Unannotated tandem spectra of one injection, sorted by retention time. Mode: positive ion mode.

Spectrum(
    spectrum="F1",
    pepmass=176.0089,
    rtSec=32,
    mz=[72.989,77.964,86.002,86.042,86.993,88.000,95.009,95.121,95.987,96.006,104.014,107.000,107.990,108.010,108.997,109.989,110.982,116.005,116.119,116.993,118.951,125.014,137.005,161.046,170.960],
    RelativeIntensity=[5,4,62,9,18,20,100,6,7,7,57,9,7,5,5,5,4,56,6,9,4,27,5,3,4]
)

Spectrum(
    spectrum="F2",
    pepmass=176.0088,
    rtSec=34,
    mz=[71.008,76.995,77.985,86.004,87.114,87.996,94.128,95.008,95.116,95.939,95.998,99.993,104.016,106.999,116.005,125.010,126.000,129.010,137.168,146.007],
    RelativeIntensity=[6,8,12,49,3,5,3,100,5,6,4,7,31,15,23,5,6,5,7,9]
)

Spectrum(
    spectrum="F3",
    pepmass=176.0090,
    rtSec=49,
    mz=[76.994,86.004,86.993,94.985,95.010,96.002,102.930,102.958,104.015,105.013,106.999,116.007,118.946,120.961,124.991,146.006,147.002],
    RelativeIntensity=[11,19,4,3,100,6,4,5,41,4,10,19,4,3,4,9,4]
)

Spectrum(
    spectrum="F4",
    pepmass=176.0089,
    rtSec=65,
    mz=[76.999,80.995,86.004,87.929,95.010,95.077,97.911,99.005,102.957,104.010,107.006,109.009,109.987,112.894,116.006,125.013,138.976,146.007],
    RelativeIntensity=[12,6,28,5,100,5,5,5,5,15,6,7,3,5,31,18,6,18]
)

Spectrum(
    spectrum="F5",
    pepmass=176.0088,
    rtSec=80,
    mz=[86.003,86.079,87.058,87.991,95.009,96.001,98.003,104.014,107.992,116.005,121.931,125.012,137.002,138.976,146.008,147.009],
    RelativeIntensity=[22,7,3,3,100,9,3,23,4,10,3,7,4,4,9,3]
)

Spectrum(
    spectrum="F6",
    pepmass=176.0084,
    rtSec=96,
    mz=[74.974,76.999,77.988,79.023,86.004,94.966,95.009,96.002,98.998,99.988,104.011,107.002,107.070,115.921,116.005,116.994,118.947,146.004,156.971],
    RelativeIntensity=[4,10,22,5,40,5,100,16,7,6,25,17,7,5,51,4,5,6,2]
)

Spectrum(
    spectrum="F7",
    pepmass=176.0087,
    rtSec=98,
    mz=[69.986,77.000,79.019,86.004,86.984,88.000,91.862,95.009,96.010,104.016,105.015,116.006,117.001,117.999,118.991,119.924,125.013,134.978,137.003,146.007],
    RelativeIntensity=[7,30,8,55,7,7,3,100,19,65,6,40,10,8,7,9,6,4,23,6]
)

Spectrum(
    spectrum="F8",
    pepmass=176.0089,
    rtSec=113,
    mz=[76.998,77.982,78.981,86.004,86.104,86.965,88.000,95.008,95.046,96.002,102.949,104.014,106.999,113.022,115.974,116.007,116.112,125.012,129.002,137.002,145.935,146.004,156.984],
    RelativeIntensity=[12,6,9,73,6,4,9,100,7,18,6,24,18,6,7,15,4,12,5,9,6,15,7]
)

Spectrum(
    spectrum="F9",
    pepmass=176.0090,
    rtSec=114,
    mz=[76.995,78.990,85.935,86.003,86.995,89.974,91.976,94.873,94.914,95.009,96.000,99.005,100.876,104.013,105.010,106.998,107.099,109.988,115.849,116.005,116.159,116.975,120.958,125.010,129.006,136.999,138.972,146.004,158.016],
    RelativeIntensity=[13,4,7,60,11,5,4,2,3,100,7,6,2,25,7,9,5,4,3,27,4,4,3,18,9,4,6,6,6]
)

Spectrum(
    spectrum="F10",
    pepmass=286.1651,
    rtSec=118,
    mz=[71.051,84.079,86.097,91.054,95.049,96.079,97.085,109.062,112.077,122.098,124.107,136.111,137.058,138.091,147.046,148.044,150.089,150.956,152.105,154.053,154.126,162.090,165.050,178.118,196.135,204.143,206.153,208.093,208.131,222.155,232.135,242.074,250.145,268.156,286.163],
    RelativeIntensity=[7,35,38,6,18,7,9,20,13,8,5,11,18,7,7,10,8,4,34,12,4,5,27,8,5,4,6,49,5,12,7,6,100,55,26]
)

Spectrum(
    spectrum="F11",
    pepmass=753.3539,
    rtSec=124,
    mz=[70.065,84.081,87.052,122.058,125.057,130.064,132.084,139.085,140.087,167.052,167.079,170.055,181.089,181.136,184.105,195.079,196.059,209.092,212.103,213.090,230.110,270.158,298.153,323.133,327.166,328.172,396.164,427.199,438.204,456.208,457.226,510.245,541.294,638.295,639.297,753.356],
    RelativeIntensity=[4,33,2,2,4,3,2,31,2,2,12,4,2,2,8,2,9,2,16,11,9,5,17,3,14,3,2,10,2,2,2,2,2,11,2,100]
)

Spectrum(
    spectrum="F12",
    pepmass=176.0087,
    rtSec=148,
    mz=[71.005,76.997,79.021,80.025,85.929,86.003,86.887,86.995,95.010,96.004,100.981,104.013,106.999,109.976,115.884,116.005,118.946,125.009,137.103,146.009],
    RelativeIntensity=[3,15,2,4,5,37,3,22,100,4,2,24,8,3,3,25,4,6,3,13]
)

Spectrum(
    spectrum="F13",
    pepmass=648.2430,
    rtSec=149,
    mz=[72.080,104.073,109.031,119.050,130.121,137.026,147.045,147.081,148.047,149.022,150.027,167.033,168.038,197.037,206.119,220.095,268.952,269.083,270.088,275.175,295.060,296.059,298.676,313.044,313.081,343.071,388.112,415.117,416.131,477.196,489.155,546.215,577.171,579.177,592.214,648.250],
    RelativeIntensity=[15,4,3,5,3,5,96,3,6,100,15,46,9,2,3,3,2,33,8,5,24,3,3,3,8,3,3,34,6,3,3,3,7,5,3,68]
)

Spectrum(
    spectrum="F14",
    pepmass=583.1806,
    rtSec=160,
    mz=[117.032,119.046,135.044,145.028,147.043,148.047,163.039,164.043,165.047,181.048,204.103,257.081,275.172,292.200,307.084,325.089,420.230,438.236,439.242],
    RelativeIntensity=[3,4,12,8,39,6,100,10,2,2,7,6,2,2,10,5,3,17,3]
)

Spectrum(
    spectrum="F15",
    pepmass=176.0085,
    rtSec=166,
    mz=[74.974,76.998,77.987,85.899,85.946,86.003,86.088,86.995,88.002,95.009,95.079,95.097,96.003,97.013,97.994,99.990,104.014,105.008,107.001,107.990,116.004,119.917,146.004],
    RelativeIntensity=[4,12,5,5,7,100,2,6,6,89,7,4,8,5,5,6,51,5,7,7,33,6,4]
)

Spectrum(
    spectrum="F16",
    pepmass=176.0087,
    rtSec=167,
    mz=[74.981,76.993,77.988,78.970,79.022,86.003,86.023,86.045,86.996,94.985,95.008,95.996,97.009,99.991,103.867,104.013,104.070,104.113,105.024,107.001,107.984,108.002,109.987,116.004,125.011,137.002,146.009],
    RelativeIntensity=[2,5,10,2,2,27,3,2,8,3,100,3,3,4,2,33,3,2,5,3,3,3,3,28,9,3,9]
)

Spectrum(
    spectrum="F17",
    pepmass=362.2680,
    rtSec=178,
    mz=[91.055,107.050,121.064,121.090,132.056,133.058,135.115,137.004,137.056,149.085,153.097,159.079,162.095,163.096,164.107,165.088,199.100,205.128,258.039,298.180,329.035,362.271],
    RelativeIntensity=[13,24,26,6,6,5,6,5,4,20,5,10,5,7,100,6,7,4,4,3,8,51]
)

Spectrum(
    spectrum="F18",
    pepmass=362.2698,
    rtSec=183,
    mz=[79.021,79.051,107.050,123.027,124.055,134.092,137.056,139.063,146.058,147.064,150.053,151.067,153.078,157.064,164.069,165.074,166.087,167.097,180.106,186.102,194.080,278.161,325.998,344.250,347.246,348.242,362.268],
    RelativeIntensity=[3,2,18,6,3,4,3,2,16,3,6,9,10,3,73,7,58,4,3,2,2,3,2,3,6,4,100]
)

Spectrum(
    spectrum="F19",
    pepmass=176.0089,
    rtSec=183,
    mz=[76.999,77.989,85.924,86.001,86.990,94.934,95.009,104.010,105.012,107.007,108.010,116.005,119.999,125.012,136.953,146.006],
    RelativeIntensity=[7,7,5,8,5,6,100,8,11,3,4,14,6,6,4,11]
)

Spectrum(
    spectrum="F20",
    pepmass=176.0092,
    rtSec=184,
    mz=[77.000,86.002,86.997,91.965,95.009,95.985,100.980,104.013,105.009,106.999,116.005,134.983,146.005],
    RelativeIntensity=[29,35,9,9,100,7,8,37,10,6,41,5,14]
)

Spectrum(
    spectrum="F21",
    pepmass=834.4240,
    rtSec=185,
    mz=[97.076,107.048,108.052,137.038,145.063,149.057,150.089,176.105,196.198,210.230,211.144,268.083,316.263,317.264,318.928,319.741,334.275,335.278,336.284,348.289,410.147,416.091],
    RelativeIntensity=[2,42,6,2,2,3,2,7,3,2,2,2,27,3,2,3,100,24,3,20,3,2]
)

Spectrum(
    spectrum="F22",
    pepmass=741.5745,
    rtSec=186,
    mz=[107.049,108.052,147.078,330.279,334.274,335.281,348.291,349.294,350.295],
    RelativeIntensity=[36,3,2,3,11,3,100,17,2]
)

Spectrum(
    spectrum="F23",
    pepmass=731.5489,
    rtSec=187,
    mz=[107.049,108.050,121.065,330.280,348.291,349.293],
    RelativeIntensity=[43,3,4,4,100,26]
)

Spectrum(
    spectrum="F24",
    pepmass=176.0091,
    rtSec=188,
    mz=[76.998,77.988,86.003,87.107,89.999,94.930,94.980,95.009,95.998,97.004,98.988,99.977,102.954,104.014,107.000,107.993,108.984,116.007,116.990,125.012,145.999],
    RelativeIntensity=[6,5,72,3,3,2,2,100,10,3,3,3,3,29,6,3,3,20,4,6,3]
)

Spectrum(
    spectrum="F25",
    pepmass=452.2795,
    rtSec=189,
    mz=[256.096,268.097,269.101,270.116,452.280],
    RelativeIntensity=[2,61,11,2,100]
)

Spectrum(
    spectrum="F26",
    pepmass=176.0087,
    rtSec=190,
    mz=[76.996,77.982,85.977,86.003,86.994,87.999,89.108,94.988,95.009,95.998,97.006,97.999,104.013,105.013,107.001,109.004,116.005,117.003,118.947,125.009,137.005,146.007],
    RelativeIntensity=[7,3,4,66,21,5,2,6,100,8,5,11,97,5,4,4,12,5,2,7,3,15]
)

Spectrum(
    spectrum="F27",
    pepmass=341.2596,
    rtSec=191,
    mz=[81.036,96.069,107.048,109.078,121.078,126.860,132.085,133.067,134.068,135.086,136.099,144.059,146.064,147.060,152.068,160.074,161.080,177.136,184.081,187.069,192.117,197.040,201.052,201.100,202.109,210.094,215.085,235.213,247.028,247.215,248.227,314.053,331.056,341.259],
    RelativeIntensity=[3,4,8,8,6,3,3,11,3,5,5,3,4,2,3,8,3,1,3,3,5,3,3,37,22,3,2,8,2,6,2,3,2,100]
)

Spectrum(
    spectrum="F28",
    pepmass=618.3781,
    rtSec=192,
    mz=[95.086,105.049,107.049,108.057,109.101,119.086,121.064,123.044,133.066,135.075,145.065,146.070,147.084,150.091,151.038,152.018,163.077,191.066,204.103,212.240,239.104,240.112,270.146,316.030,316.152,317.156,317.265,318.286,334.276,618.380],
    RelativeIntensity=[2,2,77,3,2,2,5,5,6,2,51,10,4,5,3,2,10,3,3,2,3,3,2,2,7,3,3,3,7,100]
)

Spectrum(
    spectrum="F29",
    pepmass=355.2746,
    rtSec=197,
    mz=[107.048,109.076,110.082,111.089,123.088,130.011,133.065,147.006,149.108,161.082,174.085,183.073,189.035,200.088,201.103,202.109,213.101,215.116,216.123,217.136,243.133,299.056,355.276],
    RelativeIntensity=[2,41,14,6,4,2,1,1,4,2,2,1,2,2,7,3,2,57,25,4,1,2,100]
)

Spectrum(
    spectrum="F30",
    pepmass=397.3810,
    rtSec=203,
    mz=[83.086,99.077,105.048,107.027,107.050,108.054,109.067,110.097,117.070,121.065,122.068,123.049,128.061,133.068,151.071,152.079,162.969,164.155,171.118,177.088,189.131,200.137,217.138,222.123,236.219,236.241,238.221,255.250,263.088,279.195,320.229,334.236,379.366,397.384],
    RelativeIntensity=[11,5,3,5,100,18,8,5,4,9,4,7,5,5,7,3,10,6,12,4,3,4,5,3,3,4,7,5,4,5,4,6,4,53]
)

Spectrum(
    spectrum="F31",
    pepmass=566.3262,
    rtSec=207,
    mz=[107.048,121.064,264.103,265.108,266.113,566.329],
    RelativeIntensity=[37,6,100,39,6,93]
)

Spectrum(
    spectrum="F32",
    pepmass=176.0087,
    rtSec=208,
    mz=[78.990,86.004,86.945,86.983,87.001,88.000,95.009,95.995,98.000,104.014,107.004,109.013,116.005,116.974,120.963,137.001],
    RelativeIntensity=[5,37,6,8,5,6,100,5,7,35,7,8,33,6,4,4]
)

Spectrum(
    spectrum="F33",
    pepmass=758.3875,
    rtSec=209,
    mz=[137.062,149.060,205.121,213.092,214.095,240.081,241.085,242.089,255.102,256.108,258.091,261.113,271.093,273.114,274.116,303.131,311.167,315.125,316.128,329.179,353.177,371.138,371.186,372.192,388.215,389.219],
    RelativeIntensity=[6,5,4,22,4,2,45,10,9,2,3,4,3,100,20,3,3,63,11,8,3,3,93,16,18,4]
)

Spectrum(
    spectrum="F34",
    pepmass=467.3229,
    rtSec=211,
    mz=[107.049,108.054,123.117,133.064,145.065,146.072,147.081,150.092,162.094,176.106,196.206,210.224,316.264,317.268,334.273,467.324],
    RelativeIntensity=[100,7,2,3,15,3,2,8,2,4,3,3,38,9,3,7]
)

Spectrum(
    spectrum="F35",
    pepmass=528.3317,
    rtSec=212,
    mz=[97.102,107.049,108.054,133.067,145.065,150.091,161.097,163.039,164.043,176.106,177.093,181.018,195.066,210.223,316.264,317.267,334.276,335.097,335.278,496.304,528.333],
    RelativeIntensity=[3,47,4,3,2,2,2,100,10,5,2,2,6,4,15,4,95,2,15,13,33]
)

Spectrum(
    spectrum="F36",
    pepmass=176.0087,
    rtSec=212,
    mz=[76.996,77.988,86.004,86.054,86.992,95.009,95.998,97.997,100.934,104.014,105.124,108.002,116.008,137.932,146.005,146.969],
    RelativeIntensity=[31,6,42,6,7,100,6,7,5,40,4,9,85,9,39,5]
)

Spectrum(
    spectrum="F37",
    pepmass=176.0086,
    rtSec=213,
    mz=[76.999,77.991,86.004,95.009,97.992,102.952,104.014,107.004,108.007,116.005,125.010,126.012,137.003],
    RelativeIntensity=[11,3,41,100,4,4,32,9,4,14,11,5,8]
)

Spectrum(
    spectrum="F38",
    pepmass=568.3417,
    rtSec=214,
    mz=[93.078,107.048,108.053,109.031,112.073,121.029,121.065,137.061,170.059,175.110,189.148,196.159,218.123,232.194,235.113,240.811,263.323,264.102,265.053,265.109,266.120,268.225,315.128,317.071,339.093,366.158,389.067,414.105,420.047,458.072,469.257,477.112,480.170,519.309,520.728,568.343],
    RelativeIntensity=[7,71,4,4,4,4,8,7,6,4,3,4,3,6,6,9,3,100,4,42,6,3,4,5,6,4,4,5,5,4,4,3,3,5,6,86]
)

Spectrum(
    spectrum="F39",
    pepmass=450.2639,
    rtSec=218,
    mz=[82.074,121.029,134.059,171.040,211.078,212.080,218.078,219.082,223.080,237.090,249.089,252.084,264.101,265.111,266.118,267.123,276.101,278.076,280.100,281.104,292.096,293.106,294.113,295.118,296.122,306.111,308.128,334.151,432.253,433.255,450.266],
    RelativeIntensity=[3,3,5,3,4,4,2,3,3,5,2,3,3,4,8,3,8,3,7,4,8,7,100,33,3,3,6,5,25,9,27]
)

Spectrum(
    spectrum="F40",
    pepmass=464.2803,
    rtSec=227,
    mz=[107.049,109.065,116.063,121.029,122.032,131.050,137.133,147.062,150.078,155.064,155.108,164.068,166.090,176.103,202.085,217.054,220.097,236.133,242.286,269.116,289.142,289.195,292.040,310.184,316.265,317.272,341.226,359.249,370.238,377.752,393.404,394.194,395.237,400.236,433.377,464.282],
    RelativeIntensity=[74,8,8,100,7,10,9,6,9,6,7,6,11,14,6,12,10,7,10,10,9,7,8,9,89,7,15,6,6,16,7,6,17,9,8,72]
)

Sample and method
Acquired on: Maxis II HD Bruker q-TOF
Run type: standard
Material: (2R,3R,6R)-5-[(1E,3E)-hepta-1,3-dienyl]-2,3-dihydroxy-6-(hydroxymethyl)cyclohexan-1-one
Title: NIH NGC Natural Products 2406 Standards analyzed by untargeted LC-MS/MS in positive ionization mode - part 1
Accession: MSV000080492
